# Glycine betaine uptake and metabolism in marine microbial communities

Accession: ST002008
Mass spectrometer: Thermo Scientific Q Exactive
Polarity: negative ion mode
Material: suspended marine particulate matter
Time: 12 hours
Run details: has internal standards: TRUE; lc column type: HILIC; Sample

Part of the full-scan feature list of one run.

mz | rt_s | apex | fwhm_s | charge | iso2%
200.0935 | 22 | 6.2e5 | 5 | - | -
149.0458 | 22 | 6.1e5 | 5 | - | -
60.8694 | 22 | 6.0e5 | 16 | - | -
161.0458 | 22 | 5.7e5 | 5 | - | -
213.0885 | 22 | 5.3e5 | 9 | - | -
184.0620 | 22 | 5.3e5 | 11 | - | -
210.0778 | 22 | 5.3e5 | 6 | - | -
225.0889 | 22 | 5.2e5 | 18 | - | -
189.0774 | 22 | 5.1e5 | 12 | - | -
187.0617 | 22 | 5.1e5 | 9 | - | -
183.0668 | 22 | 5.0e5 | 7 | - | -
134.0712 | 22 | 4.9e5 | 23 | - | -
121.0395 | 22 | 4.8e5 | 8 | - | -
202.0729 | 22 | 4.6e5 | 7 | - | -
160.0506 | 22 | 4.6e5 | 6 | - | -
158.0462 | 22 | 4.5e5 | 6 | - | -
228.0886 | 22 | 4.3e5 | 8 | - | -
196.0621 | 22 | 4.3e5 | 6 | - | -
216.0886 | 22 | 4.3e5 | 6 | - | -
123.0664 | 22 | 3.9e5 | 5 | - | -
142.0400 | 22 | 3.9e5 | 6 | - | -
135.0553 | 22 | 3.8e5 | 6 | - | -
133.0396 | 22 | 3.8e5 | 12 | - | -
190.0727 | 22 | 3.7e5 | 10 | - | -
161.0823 | 22 | 3.5e5 | 10 | - | -
185.0824 | 22 | 3.5e5 | 16 | - | -
137.0345 | 22 | 3.4e5 | 10 | - | -
191.0932 | 22 | 3.3e5 | 9 | - | -
239.1052 | 22 | 3.2e5 | 10 | - | -
164.0820 | 22 | 2.9e5 | 12 | - | -
155.0353 | 22 | 2.9e5 | 7 | - | -
188.0932 | 22 | 2.9e5 | 8 | - | -
204.0885 | 22 | 2.9e5 | 17 | - | -
119.0239 | 22 | 2.8e5 | 7 | - | -
174.0665 | 22 | 2.6e5 | 8 | - | -
243.0997 | 22 | 2.5e5 | 8 | - | -
84.0190 | 22 | 2.5e5 | 11 | - | -
203.0932 | 22 | 2.4e5 | 15 | - | -
151.0615 | 22 | 2.3e5 | 7 | - | -
165.0772 | 22 | 2.3e5 | 15 | - | -
169.0511 | 22 | 2.2e5 | 7 | - | -
201.0888 | 22 | 2.2e5 | 10 | - | -
147.0302 | 22 | 1.9e5 | 7 | - | -
94.0285 | 22 | 1.9e5 | 7 | - | -
164.0455 | 22 | 1.9e5 | 8 | - | -
188.0570 | 22 | 1.9e5 | 4 | - | -
71.0126 | 22 | 1.8e5 | 5 | - | -
152.0455 | 22 | 1.8e5 | 4 | - | -
127.0501 | 22 | 1.6e5 | 6 | - | -
61.0011 | 23 | 9.9e5 | 9 | - | -
227.9323 | 23 | 1.9e5 | 9 | - | -
154.0864 | 24 | 1.3e5 | 14 | - | -
92.0493 | 25 | 1.9e5 | 34 | - | -
157.0113 | 25 | 1.3e5 | 15 | - | -
311.1687 | 26 | 1.5e5 | 19 | - | -
60.9736 | 26 | 1.4e5 | 8 | - | -
60.9667 | 27 | 9.7e5 | 5 | - | -
100.0392 | 28 | 4.7e5 | 62 | - | -
101.0343 | 28 | 1.3e5 | 31 | - | -
128.0341 | 29 | 1.8e5 | 39 | - | -
167.0565 | 29 | 1.4e5 | 10 | - | -
102.0548 | 29 | 1.3e5 | 19 | - | -
158.0073 | 30 | 5.1e5 | 37 | - | -
71.0126 | 31 | 1.6e5 | 8 | - | -
199.0731 | 32 | 1.8e5 | 8 | - | -
109.0508 | 32 | 1.2e5 | 4 | - | -
121.0508 | 33 | 8.2e5 | 4 | - | -
60.9792 | 33 | 2.9e5 | 13 | - | -
183.0668 | 33 | 1.9e5 | 11 | - | -
173.0459 | 33 | 1.8e5 | 8 | - | -
138.9093 | 34 | 1.4e5 | 27 | - | -
61.0268 | 35 | 3.2e5 | 50 | - | -
227.9238 | 35 | 2.5e5 | 8 | - | -
336.3267 | 36 | 1.1e5 | 10 | - | -
136.0505 | 37 | 1.0e6 | 4 | - | -
163.0615 | 37 | 1.0e6 | 5 | - | -
121.0507 | 37 | 8.6e5 | 3 | - | -
84.0190 | 37 | 2.0e5 | 6 | - | -
108.0384 | 37 | 1.3e5 | 5 | - | -
164.0454 | 37 | 1.2e5 | 6 | - | -
149.0823 | 37 | 1.1e5 | 9 | - | -
139.0501 | 37 | 1.1e5 | 10 | - | -
239.1125 | 37 | 8.1e4 | 10 | - | -
128.0089 | 38 | 1.5e5 | 23 | - | -
281.2482 | 38 | 1.4e5 | 7 | - | -
325.1845 | 39 | 1.5e5 | 11 | - | -
194.9051 | 40 | 7.7e5 | 43 | - | -
76.9867 | 40 | 2.9e5 | 8 | - | -
110.0429 | 40 | 1.5e5 | 6 | - | -
167.0567 | 40 | 1.4e5 | 14 | - | -
60.9569 | 42 | 2.6e5 | 9 | - | -
227.9182 | 42 | 2.4e5 | 11 | - | -
137.0346 | 42 | 1.8e5 | 11 | - | -
125.0344 | 42 | 1.6e5 | 11 | - | -
87.0187 | 45 | 1.3e5 | 12 | - | -
213.0729 | 46 | 1.9e5 | 10 | - | -
560.8752 | 46 | 1.3e5 | 30 | - | -
239.1395 | 47 | 9.6e4 | 8 | - | -
111.0552 | 48 | 7.2e5 | 7 | - | -
60.8694 | 49 | 5.7e5 | 12 | - | -
